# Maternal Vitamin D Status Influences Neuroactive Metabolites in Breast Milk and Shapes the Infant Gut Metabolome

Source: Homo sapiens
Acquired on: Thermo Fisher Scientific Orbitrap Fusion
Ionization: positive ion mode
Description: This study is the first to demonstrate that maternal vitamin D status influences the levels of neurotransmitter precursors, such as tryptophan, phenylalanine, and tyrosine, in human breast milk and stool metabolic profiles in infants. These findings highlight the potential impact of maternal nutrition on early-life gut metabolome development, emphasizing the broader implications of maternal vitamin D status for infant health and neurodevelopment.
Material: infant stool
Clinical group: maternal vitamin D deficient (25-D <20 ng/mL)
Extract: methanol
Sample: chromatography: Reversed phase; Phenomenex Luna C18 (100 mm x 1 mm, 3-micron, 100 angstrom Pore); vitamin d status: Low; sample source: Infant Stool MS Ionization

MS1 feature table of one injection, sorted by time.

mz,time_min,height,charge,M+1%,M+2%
301.063,16.31,2.2e4,-,-,-
526.355,16.32,6.2e4,1,37,-
371.329,16.32,4.6e4,-,-,-
387.322,16.32,1.5e4,-,-,-
433.331,16.34,1.7e4,-,-,-
367.227,16.34,1.5e4,-,-,-
316.321,16.35,3.0e4,-,-,-
403.248,16.35,2.4e4,1,42,-
385.237,16.36,4.7e4,1,27,-
469.352,16.36,3.3e4,1,26,-
315.134,16.36,2.0e4,-,-,-
580.368,16.38,1.2e5,1,32,-
129.055,16.38,9.0e4,-,-,-
409.295,16.38,3.0e4,1,30,-
368.189,16.38,2.4e4,-,-,-
522.342,16.42,6.1e4,1,34,-
371.332,16.42,4.3e4,-,-,-
371.338,16.42,1.9e4,-,-,-
330.300,16.43,3.4e4,1,18,-
252.269,16.45,2.2e4,-,-,-
452.188,16.46,2.4e4,1,23,-
351.238,16.47,4.3e4,-,-,-
281.060,16.47,3.3e4,-,-,-
135.573,16.47,2.4e4,-,-,-
193.168,16.47,1.9e4,-,-,-
490.446,16.48,6.7e4,1,34,-
396.295,16.48,2.4e4,-,-,-
230.047,16.49,5.1e4,-,-,-
208.191,16.49,4.5e4,1,17,-
219.124,16.49,4.5e4,2,24,-
218.124,16.49,3.3e4,-,-,-
275.117,16.49,2.8e4,-,-,-
381.321,16.49,2.5e4,-,-,-
368.264,16.49,2.4e4,-,-,-
291.089,16.49,6.3e4,-,-,-
144.559,16.49,5.8e4,-,-,-
434.232,16.49,5.4e4,1,22,-
143.559,16.49,5.0e4,-,-,-
293.089,16.49,4.1e4,-,-,-
165.072,16.49,3.1e4,-,-,-
373.219,16.49,2.5e4,1,24,-
524.340,16.49,2.3e4,1,35,-
229.120,16.50,4.0e4,-,-,-
210.138,16.50,3.6e4,2,26,-
356.262,16.50,3.0e4,-,-,-
145.557,16.50,2.2e4,-,-,-
234.043,16.50,1.8e4,-,-,-
440.337,16.50,1.7e4,1,35,-
295.085,16.50,1.6e4,-,-,-
403.303,16.50,1.6e4,-,-,-
220.122,16.50,1.6e4,-,-,-
300.301,16.51,2.0e4,-,-,-
232.048,16.52,3.7e4,-,-,-
283.061,16.52,2.0e4,-,-,-
191.170,16.52,1.8e4,-,-,-
238.074,16.52,1.7e4,2,41,-
466.316,16.53,2.2e4,1,30,-
205.143,16.53,1.8e4,-,-,-
449.326,16.54,2.3e4,1,34,-
251.164,16.55,3.3e4,1,19,-
583.454,16.55,2.4e4,1,41,-
272.295,16.57,1.6e4,-,-,-
442.352,16.59,9.9e4,1,29,-
304.300,16.59,3.3e4,1,23,-
550.319,16.59,2.3e4,-,-,-
155.107,16.63,2.2e4,-,-,-
391.275,16.63,2.2e4,-,-,-
424.305,16.66,9.2e4,1,27,-
335.237,16.66,5.6e4,1,28,-
542.243,16.66,5.5e4,1,32,-
257.222,16.66,3.5e4,-,-,-
264.124,16.66,2.5e4,-,-,-
429.261,16.66,2.2e4,-,-,-
479.275,16.67,5.4e4,1,30,-
243.630,16.67,1.9e4,-,-,-
371.329,16.69,4.6e4,-,-,-
284.295,16.73,2.7e4,1,23,-
371.208,16.73,4.4e4,-,-,-
416.337,16.74,7.9e4,1,23,-
382.204,16.74,3.0e4,1,26,-
163.075,16.78,8.1e4,1,13,-
332.262,16.78,5.5e4,1,20,-
261.110,16.78,4.5e4,1,17,-
239.128,16.79,6.2e4,1,17,-
419.293,16.80,2.1e4,1,22,-
365.353,16.80,1.7e4,-,-,-
110.020,16.81,4.6e4,-,-,-
355.263,16.81,2.6e4,1,26,-
340.227,16.81,2.1e4,-,-,-
315.309,16.81,1.9e4,-,-,-
296.295,16.81,1.9e4,-,-,-
371.329,16.82,4.9e4,-,-,-
373.273,16.82,4.0e4,1,25,-
413.185,16.82,1.8e4,-,-,-
314.305,16.83,9.0e4,-,-,-
437.348,16.84,3.5e4,-,-,-
129.055,16.85,8.3e4,-,-,-
396.311,16.89,2.9e4,1,23,-
251.164,16.89,2.0e4,-,-,-
356.316,16.92,5.0e4,1,27,-
433.331,16.95,1.7e4,-,-,-
347.208,16.95,1.5e4,-,-,-
187.960,16.97,2.6e4,-,-,-
204.967,16.98,3.6e4,-,-,-
280.735,16.98,2.5e4,-,-,-
423.330,16.98,1.8e4,-,-,-
346.205,17.00,8.9e4,-,-,-
530.293,17.00,3.0e4,1,47,-
422.326,17.01,6.0e4,-,-,-
159.965,17.01,1.8e4,-,-,-
184.170,17.01,1.5e4,-,-,-
629.388,17.02,1.2e5,1,37,10
408.311,17.02,1.5e4,-,-,-
611.378,17.03,3.8e4,1,40,-
240.232,17.04,2.6e4,-,-,-
150.037,17.05,2.0e4,-,-,-
601.265,17.08,2.6e4,-,-,-
532.367,17.10,2.5e4,1,41,-
163.112,17.10,1.6e4,-,-,-
176.118,17.12,7.0e4,-,-,-
405.263,17.12,6.7e4,1,31,-
368.189,17.12,4.3e4,-,-,-
358.277,17.12,4.2e4,1,22,-
294.651,17.14,2.2e4,-,-,-
442.352,17.15,6.9e4,-,-,-
341.353,17.15,3.8e4,1,27,-
274.137,17.15,2.0e4,2,42,-
239.164,17.15,1.8e4,-,-,-
549.238,17.15,1.8e4,1,42,-
317.648,17.15,1.5e4,-,-,-
572.378,17.16,9.2e4,1,30,7
649.290,17.16,4.2e4,-,-,-
413.348,17.16,4.1e4,1,25,-
326.653,17.16,2.3e4,-,-,-
324.290,17.16,1.9e4,-,-,-
297.154,17.17,3.6e4,2,36,-
325.653,17.18,2.3e4,2,53,-
443.356,17.18,1.8e4,-,-,-
305.140,17.19,3.2e4,2,35,-
577.334,17.19,2.7e4,-,-,-
223.096,17.19,2.0e4,-,-,-
308.643,17.19,1.9e4,-,-,-
314.284,17.19,1.8e4,-,-,-
371.332,17.19,5.1e4,-,-,-
346.332,17.19,1.9e4,-,-,-
286.310,17.21,5.3e4,1,20,-
370.205,17.21,4.8e4,1,24,-
456.368,17.21,2.7e4,-,-,-
447.310,17.21,1.6e4,-,-,-
421.331,17.21,9.7e4,-,-,-
439.341,17.21,6.2e4,1,31,-
385.310,17.22,9.2e4,1,31,-
199.988,17.24,5.8e4,-,-,-
422.334,17.24,2.5e4,-,-,-
367.300,17.24,1.7e4,-,-,-
228.196,17.26,1.0e5,-,-,-
184.170,17.26,2.1e4,-,-,-
269.128,17.26,2.0e4,-,-,-
205.143,17.28,1.9e4,-,-,-
429.248,17.28,3.9e4,1,27,-
229.199,17.29,1.8e4,-,-,-
411.358,17.32,3.5e4,-,-,-
386.326,17.33,6.1e4,1,27,-
371.301,17.34,3.9e4,1,20,-
111.984,17.34,2.7e4,-,-,-
227.201,17.35,5.0e4,1,17,-
397.324,17.35,3.2e4,-,-,-
156.991,17.36,1.3e5,-,-,-
583.756,17.36,4.2e4,1,16,-
403.232,17.37,1.6e4,-,-,-
284.911,17.37,1.5e4,-,-,-
156.966,17.40,3.5e4,-,-,-
129.055,17.43,8.5e4,-,-,-
284.295,17.43,3.2e4,1,24,-
313.237,17.43,1.9e4,-,-,-
202.180,17.44,5.2e4,-,-,-
371.301,17.46,4.0e4,1,19,-
279.093,17.46,4.3e4,-,-,-
367.368,17.46,2.4e4,-,-,-
390.212,17.46,1.8e4,-,-,-
158.986,17.48,5.4e4,-,-,-
372.220,17.48,4.0e4,-,-,-
384.220,17.49,8.2e4,1,24,-
332.331,17.49,2.7e4,-,-,-
470.326,17.49,1.8e4,-,-,-
348.220,17.51,5.4e4,-,-,-
184.961,17.51,3.5e4,-,-,-
439.364,17.52,1.1e5,1,29,-
585.326,17.54,7.5e4,1,37,-
453.357,17.54,5.3e4,1,28,-
549.305,17.54,3.8e4,-,-,-
567.315,17.54,3.8e4,1,35,-
328.321,17.54,9.3e4,1,25,-
310.310,17.54,1.7e4,-,-,-
342.121,17.55,2.2e4,1,30,38
176.118,17.56,8.6e4,1,13,-
339.113,17.56,2.6e4,-,-,-
340.121,17.57,1.6e4,-,-,-
293.109,17.58,1.9e4,-,-,-
409.279,17.58,1.8e4,-,-,-
337.252,17.58,1.7e4,-,-,-
371.227,17.58,1.6e4,-,-,-
426.306,17.58,1.5e4,-,-,-
544.259,17.59,6.4e4,-,-,-
371.328,17.59,6.1e4,-,-,-
371.258,17.61,3.3e4,-,-,-
428.268,17.61,1.8e4,2,49,-
402.358,17.61,5.4e4,1,26,-
506.240,17.61,3.9e4,1,33,44
436.254,17.61,2.2e4,-,-,-
545.262,17.61,2.0e4,-,-,-
247.623,17.61,1.9e4,-,-,-
246.121,17.62,3.6e4,2,33,-
432.280,17.62,2.1e4,-,-,-
256.127,17.62,1.9e4,-,-,-
508.211,17.62,1.8e4,-,-,-
244.638,17.63,6.6e4,2,31,-
503.232,17.63,4.8e4,1,32,-
248.119,17.63,3.2e4,2,39,-
344.189,17.64,7.3e4,-,-,-
247.122,17.64,6.5e4,-,-,-
431.276,17.64,4.4e4,-,-,-
454.352,17.64,3.9e4,-,-,-
437.254,17.64,3.6e4,2,53,-
521.243,17.64,3.1e4,1,31,-
389.268,17.64,1.8e4,-,-,-
452.337,17.64,1.7e4,-,-,-
300.326,17.68,4.8e4,-,-,-
412.342,17.68,1.9e4,1,33,-
575.346,17.68,1.8e4,-,-,-
371.330,17.68,5.7e4,-,-,-
284.331,17.72,3.3e4,1,24,-
371.301,17.74,4.8e4,1,19,-
216.196,17.74,2.6e4,-,-,-
332.331,17.77,4.6e4,1,26,-
289.216,17.77,4.1e4,-,-,-
435.347,17.78,1.9e4,1,41,-
384.220,17.79,3.0e4,-,-,-
294.751,17.80,1.0e5,1,8,-
286.310,17.81,1.8e4,-,-,-
295.253,17.83,3.7e4,-,-,-
330.337,17.84,4.4e4,1,30,-
255.159,17.84,2.0e4,-,-,-
326.305,17.86,4.5e4,1,26,-
139.018,17.86,2.7e4,-,-,-
613.393,17.87,1.6e4,-,-,-
187.957,17.88,1.6e4,-,-,-
371.331,17.90,4.5e4,-,-,-
295.190,17.90,2.3e4,-,-,-
277.180,17.90,1.8e4,1,26,-
298.310,17.92,1.2e5,1,20,-
129.055,17.92,8.5e4,-,-,-
173.154,17.93,2.1e4,-,-,-
271.188,17.94,8.5e4,1,14,-
444.368,17.94,2.8e4,-,-,-
294.264,17.96,7.5e4,-,-,-
225.149,17.96,4.6e4,1,15,-
225.196,17.96,1.7e4,-,-,-
172.170,17.98,3.5e4,-,-,-
371.329,17.99,4.8e4,-,-,-
399.326,17.99,3.6e4,-,-,-
417.336,17.99,5.3e4,-,-,-
216.138,17.99,2.7e4,-,-,-
381.315,17.99,1.5e4,-,-,-
255.148,18.02,1.8e4,-,-,-
418.339,18.02,1.6e4,-,-,-
345.217,18.03,4.4e4,-,-,-
412.342,18.03,3.0e4,-,-,-
129.070,18.04,2.2e4,-,-,-
307.227,18.04,2.0e4,-,-,-
342.337,18.05,4.0e4,1,25,-
436.342,18.06,1.8e4,-,-,-
328.321,18.07,3.2e4,1,24,-
174.957,18.07,3.1e4,-,-,-
371.208,18.07,2.1e4,-,-,-
297.242,18.08,2.8e4,1,21,-
370.205,18.09,8.3e4,-,-,-
333.263,18.09,5.3e4,1,24,-
279.232,18.09,1.8e4,-,-,-
129.055,18.10,8.4e4,-,-,-
371.329,18.10,4.7e4,-,-,-
165.983,18.12,2.8e4,-,-,-
129.055,18.14,7.8e4,-,-,-
111.522,18.14,2.6e4,-,-,-
543.983,18.14,2.0e4,-,-,-
415.320,18.14,2.0e4,-,-,-
469.225,18.17,3.3e4,1,31,-
384.220,18.17,2.6e4,1,22,-
371.301,18.20,4.5e4,1,22,-
186.185,18.20,1.8e4,-,-,-
371.335,18.21,2.6e4,-,-,-
583.756,18.22,1.8e4,-,-,-
401.305,18.24,2.0e4,1,27,-
165.983,18.25,2.6e4,-,-,-
190.134,18.27,1.0e5,-,-,-
137.988,18.30,8.2e4,-,-,-
129.055,18.34,8.7e4,-,-,-
371.301,18.34,4.5e4,-,-,-
227.983,18.34,3.2e4,-,-,-
414.358,18.36,6.6e4,1,25,-
441.380,18.36,2.4e4,1,32,-
368.352,18.37,1.6e4,-,-,-
145.101,18.38,1.6e4,-,-,-
297.242,18.39,4.4e4,1,24,-
374.236,18.39,3.1e4,1,22,-
279.232,18.41,3.5e4,-,-,-
371.301,18.44,5.0e4,1,22,-
172.170,18.45,2.3e4,-,-,-
399.326,18.46,1.8e4,-,-,-
129.055,18.47,8.7e4,-,-,-
431.294,18.47,2.8e4,1,23,-
614.397,18.47,1.7e4,-,-,-
226.123,18.49,2.3e4,-,-,-
471.241,18.49,2.2e4,-,-,-
328.233,18.49,1.8e4,-,-,-
215.978,18.49,1.8e4,-,-,-
176.972,18.50,6.9e4,-,-,-
613.394,18.50,4.3e4,-,-,-
595.383,18.50,1.6e4,-,-,-
440.409,18.52,1.7e4,-,-,-
447.288,18.53,2.0e4,-,-,-
129.055,18.56,8.8e4,-,-,-
111.522,18.59,2.8e4,-,-,-
171.993,18.59,2.1e4,-,-,-
243.084,18.59,1.5e4,-,-,-
417.278,18.60,8.8e4,1,25,-
313.237,18.60,4.6e4,-,-,-
431.315,18.60,1.8e4,-,-,-
198.185,18.61,2.7e4,-,-,-
452.373,18.61,1.6e4,-,-,-
177.055,18.62,6.6e4,-,-,-
331.248,18.62,6.6e4,1,22,-
295.227,18.62,3.2e4,-,-,-
255.232,18.62,2.8e4,-,-,-
368.019,18.62,1.8e4,-,-,-
223.096,18.62,4.6e4,-,-,-
149.023,18.65,1.3e5,-,-,-
129.055,18.71,9.2e4,-,-,-
129.055,18.76,8.6e4,-,-,-
371.228,18.80,1.7e4,-,-,-
309.170,18.81,1.6e4,-,-,-
448.251,18.81,4.8e4,-,-,-
619.307,18.82,1.8e4,1,44,-
433.331,18.82,1.6e4,-,-,-
355.263,18.84,5.6e4,-,-,-
430.389,18.84,2.3e4,1,30,-
129.055,18.85,8.4e4,-,-,-
249.185,18.85,1.8e4,-,-,-
147.065,18.89,7.0e4,1,8,-
371.301,18.89,5.4e4,1,19,-
521.347,18.89,1.7e4,-,-,-
251.201,18.90,3.4e4,1,21,-
371.326,18.91,1.3e5,1,27,-
556.384,18.91,4.6e4,1,33,-
300.645,18.91,1.9e4,2,52,-
199.169,18.91,1.8e4,-,-,-
373.273,18.91,3.5e4,-,-,-
309.669,18.91,2.7e4,2,54,-
561.339,18.91,1.7e4,1,47,-
638.273,18.93,2.1e4,-,-,-
356.266,18.93,1.6e4,-,-,-
179.107,18.95,4.4e4,-,-,-
330.264,18.97,1.7e4,-,-,-
394.301,18.98,2.8e4,-,-,-
232.994,18.99,1.6e4,-,-,-
393.297,19.00,1.0e5,-,-,-
400.251,19.00,1.7e4,-,-,-
372.066,19.01,6.7e4,-,-,-
332.999,19.01,3.1e4,-,-,-
471.930,19.01,2.4e4,-,-,-
376.060,19.01,2.3e4,-,-,-
233.992,19.01,2.1e4,-,-,-
473.927,19.01,1.9e4,-,-,-
251.000,19.02,9.5e4,-,-,-
252.997,19.02,6.0e4,-,-,-
371.329,19.03,4.5e4,-,-,-
174.992,19.03,1.5e4,-,-,-
374.063,19.04,6.4e4,1,12,-
129.055,19.06,8.0e4,-,-,-
332.005,19.06,2.9e4,-,-,-
252.123,19.07,4.3e4,1,14,-
371.301,19.09,5.1e4,-,-,-
497.293,19.10,3.5e4,-,-,-
533.314,19.11,2.1e4,-,-,-
409.342,19.12,1.6e4,1,25,-
530.361,19.13,1.8e4,1,40,-
376.270,19.15,4.2e4,-,-,-
237.608,19.18,5.0e4,-,-,-
393.270,19.20,2.3e4,-,-,-
246.112,19.21,2.3e4,-,-,-
400.718,19.21,1.8e4,-,-,-
239.103,19.21,1.7e4,-,-,-
258.617,19.22,3.5e4,-,-,-
463.327,19.22,3.1e4,1,30,-
350.117,19.22,2.3e4,-,-,-
224.598,19.22,1.6e4,-,-,-
437.312,19.22,1.2e5,-,-,-
238.104,19.22,9.6e4,-,-,-
475.176,19.22,7.7e4,1,25,-
257.620,19.22,7.3e4,-,-,-
